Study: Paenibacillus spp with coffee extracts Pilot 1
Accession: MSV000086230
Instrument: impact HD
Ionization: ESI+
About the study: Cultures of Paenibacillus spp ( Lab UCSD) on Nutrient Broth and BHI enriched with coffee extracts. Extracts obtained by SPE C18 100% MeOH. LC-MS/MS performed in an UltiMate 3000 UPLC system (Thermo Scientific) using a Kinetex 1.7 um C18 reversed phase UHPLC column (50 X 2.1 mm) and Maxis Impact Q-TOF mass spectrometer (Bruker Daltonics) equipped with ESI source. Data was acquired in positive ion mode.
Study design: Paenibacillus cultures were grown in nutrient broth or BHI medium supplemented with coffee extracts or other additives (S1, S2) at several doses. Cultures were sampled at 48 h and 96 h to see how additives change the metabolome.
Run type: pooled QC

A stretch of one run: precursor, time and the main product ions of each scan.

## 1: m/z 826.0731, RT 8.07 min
peak 228.9638 0.05, peak 409.2605 0.05, peak 473.9753 0.05, peak 493.3209 0.05, peak 493.6581 0.06, peak 525.3469 0.06, peak 641.4308 0.06, peak 686.4437 0.05, peak 728.5032 0.05, peak 811.0649 0.06, peak 811.3150 0.07, peak 811.5617 0.14, peak 822.9655 0.05, peak 826.0718 1.00

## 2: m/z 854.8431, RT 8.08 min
peak 811.3043 0.08, peak 811.5650 0.08, peak 826.0690 0.09, peak 837.0891 0.11, peak 840.0811 0.15, peak 840.3275 0.21, peak 840.5841 0.20, peak 840.8319 0.16, peak 851.0850 0.09, peak 851.3337 0.12, peak 851.5851 0.19, peak 851.8414 0.10, peak 852.0917 0.09, peak 854.8430 1.00

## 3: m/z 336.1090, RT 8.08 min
peak 90.9383 0.08, peak 104.9566 0.90, peak 105.9577 0.03, peak 172.9518 0.09, peak 176.0381 0.09, peak 184.8632 0.09, peak 186.9714 0.30, peak 308.0709 0.05, peak 336.1086 1.00

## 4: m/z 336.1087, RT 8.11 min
peak 90.9384 0.10, peak 104.9565 1.00, peak 105.9585 0.03, peak 172.9531 0.08, peak 176.0384 0.12, peak 186.9696 0.29, peak 308.0695 0.06, peak 336.1080 0.95

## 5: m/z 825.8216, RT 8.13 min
peak 268.9793 0.04, peak 435.2792 0.04, peak 438.2861 0.04, peak 493.3173 0.07, peak 512.9991 0.05, peak 525.3453 0.04, peak 590.3939 0.04, peak 685.4345 0.04, peak 728.4983 0.04, peak 811.3046 0.07, peak 811.5606 0.06, peak 816.0521 0.04, peak 823.1605 0.04, peak 825.8214 1.00

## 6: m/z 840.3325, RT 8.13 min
peak 686.4410 0.18, peak 687.4425 0.13, peak 825.5687 0.35, peak 825.8191 0.39, peak 826.0683 0.47, peak 826.3215 0.22, peak 826.5765 0.22, peak 826.8226 0.10, peak 836.8297 0.35, peak 837.0800 0.32, peak 837.3272 0.28, peak 837.5822 0.14, peak 837.8364 0.09, peak 840.3333 1.00

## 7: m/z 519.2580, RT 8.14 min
peak 81.0302 0.02, peak 104.9562 0.15, peak 123.0840 0.09, peak 186.9697 0.11, peak 205.0217 0.02, peak 268.9822 0.02, peak 437.1826 0.03, peak 444.3774 0.06, peak 446.3922 0.05, peak 447.3984 0.04, peak 517.3605 0.03, peak 517.4688 0.10, peak 519.2574 1.00

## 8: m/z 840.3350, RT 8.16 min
peak 686.4472 0.10, peak 825.5743 0.29, peak 825.8273 0.52, peak 826.0728 0.44, peak 826.3242 0.25, peak 826.5775 0.19, peak 826.8244 0.11, peak 836.5814 0.15, peak 836.8291 0.28, peak 837.0804 0.39, peak 837.3328 0.23, peak 837.5776 0.15, peak 837.8361 0.10, peak 840.3312 1.00

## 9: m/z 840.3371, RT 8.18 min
peak 685.4350 0.10, peak 686.4400 0.35, peak 687.4442 0.16, peak 825.5721 0.35, peak 825.8240 0.55, peak 826.0732 0.51, peak 826.3249 0.33, peak 826.5744 0.17, peak 836.5809 0.19, peak 836.8291 0.39, peak 837.0843 0.44, peak 837.3336 0.24, peak 837.5789 0.11, peak 840.3329 1.00

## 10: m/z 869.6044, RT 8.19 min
peak 825.5747 0.49, peak 825.8226 1.00, peak 826.0738 0.67, peak 826.3256 0.75, peak 826.5751 0.35, peak 854.5931 0.30, peak 854.8419 0.50, peak 855.1010 0.43, peak 855.3488 0.43, peak 855.6011 0.27, peak 865.8553 0.31, peak 866.0982 0.19, peak 866.3579 0.25, peak 869.6074 0.81

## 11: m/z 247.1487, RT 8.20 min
peak 107.0247 0.07, peak 124.0548 1.00, peak 125.0544 0.05, peak 148.0581 0.23, peak 165.0889 0.11, peak 166.9798 0.10, peak 184.8676 0.05

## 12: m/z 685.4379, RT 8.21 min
peak 685.4373 1.00

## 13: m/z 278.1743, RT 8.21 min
peak 91.0165 0.58, peak 105.0333 0.45, peak 117.0364 0.67, peak 129.0385 0.27, peak 155.0573 0.41, peak 178.0509 0.28, peak 179.0592 0.38, peak 191.0612 1.00, peak 192.0678 0.30, peak 203.0631 0.36, peak 204.0698 0.25, peak 205.0784 0.60, peak 218.0882 0.61, peak 233.1124 0.52

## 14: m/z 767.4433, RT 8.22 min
peak 102.0912 0.11, peak 104.9558 0.03, peak 685.4369 1.00, peak 686.4399 0.48, peak 687.4460 0.14, peak 688.4523 0.02

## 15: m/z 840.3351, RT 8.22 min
peak 685.4392 0.26, peak 686.4396 1.00, peak 687.4434 0.80, peak 825.5722 0.36, peak 825.8176 0.64, peak 826.0712 0.71, peak 826.3209 0.42, peak 826.5743 0.20, peak 836.5767 0.20, peak 836.8314 0.59, peak 837.0826 0.41, peak 837.3350 0.32, peak 837.8329 0.13, peak 840.3304 0.97

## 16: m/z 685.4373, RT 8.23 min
peak 685.4370 1.00

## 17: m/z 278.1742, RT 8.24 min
peak 91.0153 0.36, peak 105.0335 0.61, peak 117.0360 0.56, peak 155.0582 0.27, peak 178.0510 0.23, peak 179.0596 0.27, peak 191.0617 1.00, peak 193.0775 0.17, peak 203.0625 0.30, peak 204.0702 0.29, peak 205.0787 0.44, peak 218.0869 0.54, peak 233.1110 0.61, peak 278.1741 0.24

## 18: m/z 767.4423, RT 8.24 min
peak 102.0917 0.07, peak 685.4365 1.00, peak 686.4399 0.48, peak 687.4454 0.12

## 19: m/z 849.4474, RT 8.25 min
peak 104.9570 0.02, peak 186.9711 0.02, peak 685.4371 1.00, peak 686.4408 0.45, peak 687.4432 0.13, peak 825.5737 0.03, peak 825.8251 0.05, peak 826.0743 0.04, peak 826.3237 0.03

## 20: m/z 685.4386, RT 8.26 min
peak 685.4382 1.00

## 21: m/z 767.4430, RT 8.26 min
peak 102.0914 0.09, peak 685.4371 1.00, peak 686.4411 0.51, peak 687.4454 0.13

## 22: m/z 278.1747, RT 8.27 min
peak 91.0159 0.28, peak 105.0337 0.28, peak 115.0189 0.23, peak 117.0363 0.39, peak 129.0364 0.20, peak 155.0560 0.40, peak 178.0517 0.29, peak 179.0587 0.36, peak 191.0617 1.00, peak 192.0672 0.31, peak 204.0699 0.30, peak 205.0780 0.85, peak 218.0867 0.58, peak 233.1130 0.57

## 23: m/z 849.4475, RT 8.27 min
peak 104.9569 0.03, peak 186.9718 0.03, peak 685.4381 1.00, peak 686.4412 0.47, peak 687.4457 0.12, peak 825.5700 0.02, peak 825.8171 0.04, peak 826.0742 0.04, peak 826.3176 0.04

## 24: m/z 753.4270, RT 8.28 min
peak 88.0735 0.06, peak 685.4381 1.00, peak 686.4410 0.52, peak 687.4457 0.10

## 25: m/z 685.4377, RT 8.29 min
peak 685.4376 1.00

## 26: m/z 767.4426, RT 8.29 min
peak 102.0914 0.07, peak 685.4370 1.00, peak 686.4412 0.49, peak 687.4441 0.11, peak 688.4475 0.02

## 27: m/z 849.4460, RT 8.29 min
peak 104.9570 0.04, peak 186.9694 0.03, peak 685.4376 1.00, peak 686.4418 0.45, peak 687.4446 0.11, peak 825.5734 0.03, peak 825.8198 0.04, peak 826.0796 0.04, peak 826.3221 0.03

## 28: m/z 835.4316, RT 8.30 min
peak 173.0503 0.02, peak 175.0065 0.02, peak 685.4379 1.00, peak 686.4412 0.44, peak 687.4448 0.11

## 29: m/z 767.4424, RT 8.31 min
peak 102.0913 0.07, peak 685.4368 1.00, peak 686.4396 0.52, peak 687.4440 0.13, peak 688.4503 0.02

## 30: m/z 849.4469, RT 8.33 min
peak 104.9558 0.03, peak 186.9697 0.03, peak 685.4373 1.00, peak 686.4403 0.45, peak 687.4437 0.10, peak 688.4528 0.02, peak 825.5784 0.02, peak 825.8212 0.03, peak 826.0742 0.04, peak 826.3254 0.03

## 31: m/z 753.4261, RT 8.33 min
peak 88.0728 0.05, peak 685.4368 1.00, peak 686.4417 0.47, peak 687.4454 0.11

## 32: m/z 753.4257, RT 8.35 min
peak 88.0736 0.05, peak 685.4378 1.00, peak 686.4398 0.48, peak 687.4444 0.13, peak 688.4417 0.03

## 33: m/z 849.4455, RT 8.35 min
peak 104.9567 0.03, peak 186.9704 0.03, peak 685.4361 1.00, peak 686.4403 0.44, peak 687.4409 0.12, peak 825.8243 0.03, peak 826.0740 0.02

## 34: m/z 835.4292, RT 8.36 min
peak 685.4372 1.00, peak 686.4406 0.52, peak 687.4426 0.13

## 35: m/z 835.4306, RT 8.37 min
peak 173.0511 0.02, peak 175.0079 0.03, peak 685.4371 1.00, peak 686.4405 0.52, peak 687.4449 0.11

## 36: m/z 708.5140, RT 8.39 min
peak 439.1968 0.19, peak 440.1974 0.06, peak 495.2624 0.92, peak 496.2649 0.36, peak 497.2679 0.04, peak 551.3270 1.00, peak 552.3306 0.37, peak 553.3263 0.05, peak 607.3907 0.80, peak 608.3932 0.35, peak 609.3921 0.06, peak 663.4526 0.42, peak 664.4562 0.30, peak 665.4588 0.06

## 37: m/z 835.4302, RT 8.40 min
peak 175.0077 0.02, peak 685.4373 1.00, peak 686.4407 0.47, peak 687.4426 0.11

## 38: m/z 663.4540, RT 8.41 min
peak 104.9566 0.03, peak 327.0680 0.03, peak 383.1320 0.09, peak 439.1980 0.48, peak 440.1959 0.09, peak 495.2620 1.00, peak 496.2668 0.38, peak 497.2680 0.10, peak 551.3256 0.47, peak 552.3307 0.24, peak 607.3890 0.21, peak 608.3959 0.16, peak 609.3972 0.03, peak 663.4557 0.08

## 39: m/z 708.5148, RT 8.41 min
peak 439.1995 0.22, peak 495.2616 1.00, peak 496.2609 0.25, peak 497.2715 0.06, peak 551.3268 0.98, peak 552.3291 0.33, peak 553.3365 0.06, peak 607.3903 0.79, peak 608.3936 0.41, peak 609.3889 0.04, peak 609.4231 0.05, peak 663.4540 0.49, peak 664.4565 0.27, peak 665.4548 0.06

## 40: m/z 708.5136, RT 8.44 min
peak 383.1302 0.05, peak 439.1964 0.20, peak 440.1928 0.05, peak 495.2605 1.00, peak 496.2631 0.30, peak 551.3242 0.93, peak 552.3284 0.42, peak 553.3321 0.05, peak 607.3924 0.79, peak 608.3936 0.29, peak 609.3920 0.13, peak 663.4531 0.49, peak 664.4589 0.29, peak 665.4543 0.06

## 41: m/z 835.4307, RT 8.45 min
peak 173.0530 0.02, peak 175.0089 0.03, peak 176.0396 0.03, peak 685.4373 1.00, peak 686.4399 0.49, peak 687.4438 0.12

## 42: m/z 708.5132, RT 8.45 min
peak 439.1962 0.18, peak 440.1957 0.06, peak 495.2613 0.91, peak 496.2651 0.33, peak 497.2654 0.04, peak 551.3271 1.00, peak 552.3278 0.40, peak 553.3373 0.08, peak 607.3909 0.84, peak 608.3935 0.33, peak 609.4018 0.06, peak 663.4554 0.46, peak 664.4557 0.30, peak 665.4627 0.06

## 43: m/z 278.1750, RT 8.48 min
peak 91.0157 0.44, peak 105.0337 0.44, peak 117.0355 0.41, peak 129.0382 0.33, peak 155.0571 0.35, peak 179.0608 0.30, peak 191.0609 1.00, peak 192.0659 0.23, peak 203.0645 0.40, peak 204.0697 0.28, peak 205.0777 0.41, peak 218.0869 0.62, peak 233.1108 0.48, peak 278.1734 0.23

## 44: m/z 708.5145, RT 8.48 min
peak 104.9562 0.05, peak 439.1970 0.20, peak 495.2622 1.00, peak 496.2661 0.39, peak 551.3255 0.99, peak 552.3320 0.36, peak 553.3328 0.06, peak 607.3901 0.75, peak 608.3955 0.33, peak 609.3920 0.11, peak 663.4562 0.46, peak 664.4556 0.24, peak 665.4570 0.05, peak 705.4348 0.05

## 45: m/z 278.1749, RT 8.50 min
peak 91.0159 0.66, peak 105.0331 0.95, peak 117.0361 0.71, peak 155.0578 0.49, peak 178.0521 0.29, peak 179.0590 0.44, peak 191.0623 1.00, peak 192.0681 0.26, peak 203.0630 0.35, peak 204.0693 0.47, peak 205.0790 0.55, peak 218.0884 0.87, peak 233.1122 0.82, peak 278.1755 0.32

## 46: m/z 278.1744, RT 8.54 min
peak 91.0169 0.28, peak 105.0341 0.40, peak 117.0358 0.46, peak 155.0558 0.38, peak 178.0525 0.32, peak 179.0611 0.27, peak 191.0610 1.00, peak 192.0667 0.23, peak 203.0646 0.27, peak 204.0701 0.25, peak 205.0774 0.49, peak 218.0883 0.73, peak 233.1141 0.65, peak 278.1743 0.27

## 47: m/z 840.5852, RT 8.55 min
peak 493.3257 0.13, peak 686.4434 0.19, peak 687.4443 0.16, peak 825.5784 0.35, peak 825.8228 0.50, peak 826.0735 0.41, peak 826.3236 0.34, peak 826.5737 0.23, peak 836.5820 0.12, peak 836.8321 0.29, peak 837.0865 0.32, peak 837.3367 0.25, peak 837.5858 0.20, peak 840.5840 1.00

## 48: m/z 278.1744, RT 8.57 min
peak 91.0162 0.31, peak 105.0335 0.38, peak 117.0352 0.55, peak 155.0561 0.30, peak 178.0529 0.29, peak 179.0597 0.24, peak 191.0623 1.00, peak 192.0666 0.25, peak 203.0633 0.36, peak 204.0703 0.35, peak 205.0792 0.52, peak 218.0874 0.55, peak 233.1121 0.54, peak 278.1736 0.29

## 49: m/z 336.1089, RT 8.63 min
peak 104.9568 0.35, peak 175.0079 0.04, peak 176.0399 0.08, peak 186.9689 0.09, peak 254.9613 0.04, peak 308.0739 0.09, peak 336.1083 1.00

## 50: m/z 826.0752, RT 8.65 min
peak 409.2596 0.05, peak 435.2797 0.05, peak 438.2807 0.04, peak 474.3085 0.04, peak 512.6758 0.04, peak 513.0099 0.04, peak 525.3506 0.03, peak 612.4139 0.03, peak 612.9124 0.04, peak 686.4462 0.05, peak 699.4794 0.03, peak 700.4764 0.03, peak 728.5048 0.04, peak 826.0726 1.00

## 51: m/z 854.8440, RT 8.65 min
peak 435.2841 0.06, peak 473.9709 0.07, peak 811.5654 0.08, peak 825.5765 0.06, peak 825.8243 0.08, peak 836.8255 0.09, peak 840.0742 0.08, peak 840.3358 0.09, peak 840.5848 0.13, peak 840.8328 0.09, peak 851.3494 0.15, peak 851.5921 0.23, peak 851.8412 0.11, peak 854.8436 1.00

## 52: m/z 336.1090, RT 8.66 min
peak 104.9571 0.31, peak 172.9515 0.05, peak 175.0081 0.04, peak 176.0434 0.04, peak 186.9707 0.10, peak 254.9684 0.03, peak 308.0772 0.08, peak 336.1093 1.00

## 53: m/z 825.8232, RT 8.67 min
peak 380.2369 0.06, peak 409.2559 0.04, peak 416.2676 0.05, peak 493.3221 0.05, peak 512.6691 0.05, peak 513.0064 0.04, peak 554.3661 0.04, peak 612.9103 0.05, peak 641.4379 0.04, peak 670.9562 0.04, peak 686.4538 0.05, peak 729.0018 0.04, peak 823.5527 0.04, peak 825.8228 1.00

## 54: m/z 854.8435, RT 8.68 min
peak 512.6725 0.06, peak 612.4070 0.06, peak 728.5034 0.06, peak 826.0750 0.06, peak 836.5780 0.07, peak 836.8289 0.06, peak 837.0778 0.07, peak 840.3381 0.07, peak 840.5804 0.13, peak 851.0914 0.09, peak 851.3415 0.19, peak 851.5894 0.16, peak 851.8392 0.11, peak 854.8422 1.00

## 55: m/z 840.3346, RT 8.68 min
peak 493.6574 0.08, peak 686.4367 0.17, peak 687.4378 0.09, peak 825.5724 0.28, peak 825.8245 0.41, peak 826.0719 0.39, peak 826.3249 0.32, peak 826.5787 0.10, peak 836.5768 0.11, peak 836.8340 0.27, peak 837.0822 0.36, peak 837.3222 0.15, peak 837.5829 0.19, peak 840.3308 1.00

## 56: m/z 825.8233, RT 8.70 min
peak 438.2798 0.04, peak 467.3064 0.04, peak 493.3205 0.04, peak 496.3254 0.06, peak 512.6696 0.04, peak 525.3497 0.06, peak 699.4701 0.04, peak 699.9786 0.05, peak 728.9952 0.04, peak 757.5234 0.04, peak 811.5577 0.04, peak 822.5687 0.04, peak 823.5605 0.04, peak 825.8224 1.00

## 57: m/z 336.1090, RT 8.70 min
peak 90.9380 0.05, peak 104.9566 0.42, peak 172.9549 0.07, peak 175.0096 0.07, peak 176.0401 0.07, peak 308.0777 0.04, peak 336.1092 1.00

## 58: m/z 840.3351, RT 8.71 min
peak 493.3261 0.10, peak 686.4410 0.18, peak 687.4434 0.10, peak 825.5732 0.28, peak 825.8203 0.37, peak 826.0718 0.46, peak 826.3286 0.19, peak 826.5770 0.08, peak 836.5751 0.14, peak 836.8278 0.33, peak 837.0822 0.34, peak 837.3337 0.16, peak 837.5881 0.12, peak 840.3346 1.00

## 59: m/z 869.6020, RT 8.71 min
peak 825.5706 0.49, peak 825.8228 0.79, peak 826.0731 0.86, peak 826.3203 0.63, peak 826.5764 0.25, peak 854.5942 0.20, peak 854.8403 0.41, peak 855.0911 0.42, peak 855.3448 0.27, peak 865.8576 0.24, peak 866.1041 0.21, peak 866.3514 0.20, peak 866.6057 0.14, peak 869.6055 1.00

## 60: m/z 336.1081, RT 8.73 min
peak 104.9562 0.28, peak 172.9545 0.06, peak 175.0101 0.05, peak 176.0389 0.05, peak 186.9695 0.05, peak 308.0748 0.04, peak 336.1085 1.00

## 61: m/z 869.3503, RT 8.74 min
peak 825.5710 0.34, peak 825.8208 0.91, peak 826.0701 0.83, peak 826.3253 0.62, peak 826.5800 0.24, peak 854.5839 0.29, peak 854.8395 0.51, peak 855.0941 0.36, peak 855.3374 0.23, peak 865.6013 0.17, peak 865.8460 0.25, peak 866.0981 0.40, peak 866.3526 0.29, peak 869.3537 1.00

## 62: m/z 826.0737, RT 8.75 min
peak 467.3019 0.04, peak 473.9785 0.04, peak 493.3197 0.05, peak 496.3242 0.04, peak 532.3585 0.04, peak 551.3663 0.06, peak 554.3703 0.04, peak 583.3925 0.06, peak 612.4106 0.03, peak 641.4348 0.04, peak 728.4976 0.04, peak 757.5131 0.05, peak 822.9601 0.04, peak 826.0715 1.00

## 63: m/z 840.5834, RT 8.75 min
peak 415.9283 0.13, peak 493.3226 0.12, peak 687.4418 0.14, peak 825.5734 0.33, peak 825.8171 0.57, peak 826.0710 0.44, peak 826.3233 0.44, peak 826.5658 0.16, peak 836.5796 0.15, peak 836.8235 0.37, peak 837.0793 0.34, peak 837.3345 0.24, peak 837.5808 0.28, peak 840.5869 1.00

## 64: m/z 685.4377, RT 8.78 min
peak 685.4370 1.00

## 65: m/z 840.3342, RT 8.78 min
peak 493.3218 0.11, peak 532.0197 0.11, peak 686.4399 0.22, peak 825.5724 0.29, peak 825.8224 0.49, peak 826.0797 0.43, peak 826.3214 0.23, peak 826.5760 0.20, peak 836.5692 0.17, peak 836.8301 0.43, peak 837.0753 0.41, peak 837.3303 0.32, peak 837.5865 0.16, peak 840.3323 1.00

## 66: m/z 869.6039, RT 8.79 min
peak 825.5734 0.40, peak 825.8241 0.78, peak 826.0714 0.98, peak 826.3251 0.46, peak 826.5748 0.34, peak 826.8267 0.16, peak 854.8383 0.31, peak 855.0947 0.56, peak 855.3490 0.21, peak 865.8471 0.23, peak 866.1024 0.40, peak 866.3489 0.21, peak 866.6072 0.18, peak 869.6038 1.00

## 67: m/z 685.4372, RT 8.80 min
peak 685.4364 1.00

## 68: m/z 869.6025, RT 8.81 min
peak 825.5685 0.52, peak 825.8207 0.73, peak 826.0715 1.00, peak 826.3220 0.65, peak 826.5760 0.37, peak 826.8275 0.18, peak 854.5932 0.25, peak 854.8386 0.33, peak 855.0964 0.45, peak 855.3401 0.26, peak 865.8512 0.30, peak 866.1017 0.28, peak 866.3482 0.30, peak 869.6062 0.84

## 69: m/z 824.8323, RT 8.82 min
peak 247.8111 0.48, peak 351.2141 0.59, peak 435.2734 0.68, peak 438.2816 0.50, peak 455.2967 0.57, peak 473.9729 0.52, peak 496.3268 0.67, peak 512.6634 0.75, peak 513.0049 0.51, peak 532.0137 0.60, peak 551.3593 0.57, peak 670.4644 0.61, peak 685.4385 1.00, peak 686.4387 0.60

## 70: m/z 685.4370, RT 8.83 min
peak 685.4365 1.00

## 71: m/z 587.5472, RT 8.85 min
peak 104.9568 0.06, peak 123.0821 0.02, peak 172.9532 0.02, peak 176.0394 0.04, peak 186.9693 0.04, peak 318.9131 0.03, peak 514.4618 0.03, peak 519.2579 0.19, peak 520.2577 0.07, peak 565.9152 0.03, peak 566.9171 0.02, peak 585.4160 0.02, peak 585.5318 0.17, peak 587.5490 1.00

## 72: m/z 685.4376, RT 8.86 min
peak 685.4373 1.00

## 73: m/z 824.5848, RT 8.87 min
peak 186.0997 0.69, peak 416.2685 0.67, peak 435.2747 0.70, peak 438.2806 0.84, peak 473.9803 0.67, peak 493.3213 0.64, peak 493.6577 0.71, peak 496.3289 0.82, peak 512.6671 0.73, peak 554.3675 0.99, peak 612.4122 0.74, peak 641.4359 0.67, peak 641.9333 0.71, peak 685.4376 1.00

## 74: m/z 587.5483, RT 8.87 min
peak 104.9564 0.06, peak 172.9525 0.03, peak 176.0407 0.04, peak 186.9711 0.03, peak 318.9074 0.03, peak 514.4588 0.06, peak 515.4646 0.03, peak 519.2567 0.24, peak 520.2626 0.09, peak 547.8932 0.04, peak 585.4902 0.04, peak 585.5325 0.20, peak 587.5477 1.00

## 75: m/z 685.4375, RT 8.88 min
peak 519.2557 0.01, peak 685.4372 1.00

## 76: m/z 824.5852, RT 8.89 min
peak 158.1236 0.54, peak 415.9294 0.45, peak 435.2751 0.49, peak 438.2818 0.67, peak 467.3034 0.52, peak 473.9778 0.56, peak 493.3236 0.51, peak 493.6648 0.55, peak 513.0078 0.53, peak 532.0202 0.51, peak 554.3781 0.45, peak 612.4100 0.52, peak 641.9367 0.44, peak 685.4423 1.00

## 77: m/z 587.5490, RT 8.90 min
peak 90.9391 0.03, peak 104.9551 0.10, peak 176.0409 0.06, peak 186.9696 0.05, peak 514.4429 0.03, peak 519.2584 0.19, peak 520.2546 0.06, peak 521.2652 0.04, peak 565.9094 0.04, peak 585.5302 0.20, peak 587.5461 1.00

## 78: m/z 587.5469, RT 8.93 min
peak 104.9553 0.06, peak 123.0084 0.03, peak 156.9620 0.03, peak 176.0388 0.04, peak 186.9729 0.06, peak 196.9706 0.04, peak 254.9604 0.04, peak 278.1826 0.04, peak 331.9191 0.03, peak 519.2571 0.23, peak 520.2584 0.09, peak 565.9099 0.04, peak 585.5323 0.09, peak 587.5480 1.00

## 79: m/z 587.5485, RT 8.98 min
peak 104.9579 0.04, peak 132.9539 0.03, peak 166.9805 0.05, peak 176.0383 0.06, peak 184.8639 0.03, peak 186.9708 0.05, peak 196.9687 0.02, peak 336.1239 0.03, peak 448.4052 0.02, peak 514.4560 0.04, peak 519.2588 0.23, peak 520.2706 0.03, peak 585.5329 0.12, peak 587.5486 1.00

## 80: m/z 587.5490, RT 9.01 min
peak 104.9564 0.07, peak 120.9532 0.03, peak 123.0872 0.03, peak 172.9556 0.03, peak 175.0077 0.03, peak 176.0401 0.04, peak 184.8659 0.03, peak 186.9704 0.06, peak 318.9069 0.03, peak 519.2596 0.29, peak 520.2668 0.08, peak 565.9080 0.03, peak 585.5303 0.12, peak 587.5475 1.00

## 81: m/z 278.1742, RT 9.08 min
peak 91.0159 0.45, peak 105.0342 0.71, peak 117.0355 0.67, peak 129.0373 0.27, peak 155.0573 0.49, peak 178.0524 0.35, peak 179.0584 0.35, peak 191.0604 1.00, peak 192.0676 0.25, peak 203.0633 0.33, peak 204.0684 0.48, peak 205.0771 0.41, peak 218.0883 0.62, peak 233.1131 0.49

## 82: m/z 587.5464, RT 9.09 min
peak 104.9566 0.08, peak 123.0863 0.02, peak 156.9197 0.02, peak 156.9683 0.02, peak 172.9539 0.04, peak 175.0088 0.03, peak 176.0407 0.03, peak 184.8619 0.03, peak 186.9704 0.08, peak 519.2564 0.28, peak 520.2606 0.13, peak 565.9077 0.04, peak 585.5304 0.16, peak 587.5461 1.00

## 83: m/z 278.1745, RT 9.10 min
peak 91.0158 0.61, peak 105.0335 0.48, peak 117.0358 0.85, peak 155.0579 0.68, peak 178.0525 0.44, peak 179.0604 0.47, peak 191.0613 1.00, peak 192.0665 0.37, peak 203.0626 0.40, peak 204.0697 0.30, peak 205.0787 0.70, peak 218.0860 0.65, peak 233.1125 0.85, peak 278.1756 0.33

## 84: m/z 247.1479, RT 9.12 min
peak 107.0243 0.16, peak 124.0543 1.00, peak 125.0553 0.10, peak 148.0579 0.13, peak 165.0864 0.06, peak 166.9791 0.05, peak 184.8613 0.04

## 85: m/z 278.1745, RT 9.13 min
peak 91.0156 0.57, peak 105.0333 0.58, peak 115.0196 0.22, peak 117.0356 0.65, peak 129.0388 0.26, peak 155.0570 0.33, peak 178.0520 0.33, peak 179.0587 0.29, peak 191.0608 1.00, peak 203.0643 0.36, peak 204.0709 0.35, peak 205.0766 0.61, peak 218.0870 0.68, peak 233.1119 0.75

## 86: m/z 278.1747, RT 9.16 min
peak 91.0162 0.42, peak 105.0341 0.43, peak 117.0357 0.51, peak 129.0380 0.22, peak 155.0563 0.30, peak 178.0513 0.30, peak 179.0616 0.35, peak 191.0611 1.00, peak 192.0664 0.21, peak 203.0625 0.33, peak 204.0716 0.26, peak 205.0784 0.42, peak 218.0875 0.53, peak 233.1121 0.67

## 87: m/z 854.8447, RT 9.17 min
peak 825.5742 0.06, peak 825.8209 0.07, peak 826.0793 0.07, peak 836.8268 0.06, peak 840.0850 0.09, peak 840.3324 0.16, peak 840.5895 0.19, peak 840.8384 0.12, peak 841.0883 0.06, peak 851.0907 0.07, peak 851.3453 0.14, peak 851.5965 0.13, peak 851.8443 0.07, peak 854.8445 1.00

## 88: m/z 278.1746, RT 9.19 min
peak 91.0160 0.45, peak 105.0341 0.81, peak 117.0365 0.67, peak 155.0570 0.42, peak 178.0523 0.28, peak 179.0603 0.43, peak 191.0613 1.00, peak 192.0680 0.41, peak 203.0621 0.40, peak 204.0707 0.33, peak 205.0792 0.57, peak 218.0872 0.63, peak 233.1120 0.56, peak 278.1729 0.26

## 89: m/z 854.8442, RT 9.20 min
peak 435.2742 0.08, peak 532.3613 0.06, peak 825.8141 0.08, peak 826.0727 0.13, peak 837.3306 0.08, peak 840.3253 0.07, peak 840.5827 0.16, peak 840.8425 0.10, peak 851.0899 0.07, peak 851.3336 0.12, peak 851.5906 0.20, peak 851.8457 0.08, peak 852.0885 0.10, peak 854.8417 1.00

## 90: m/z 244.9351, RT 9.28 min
peak 65.9903 0.03, peak 80.9080 0.11, peak 82.9040 0.02, peak 83.0203 0.02, peak 104.9554 0.05, peak 107.0243 0.07, peak 124.0541 1.00, peak 125.0561 0.06, peak 148.0570 0.21, peak 149.0589 0.02, peak 165.0886 0.09, peak 184.8639 0.05

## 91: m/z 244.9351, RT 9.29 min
peak 80.9070 0.13, peak 82.9042 0.03, peak 83.0205 0.03, peak 104.9563 0.11, peak 107.0251 0.10, peak 124.0541 1.00, peak 125.0564 0.06, peak 148.0584 0.21, peak 165.0869 0.06, peak 184.8650 0.06
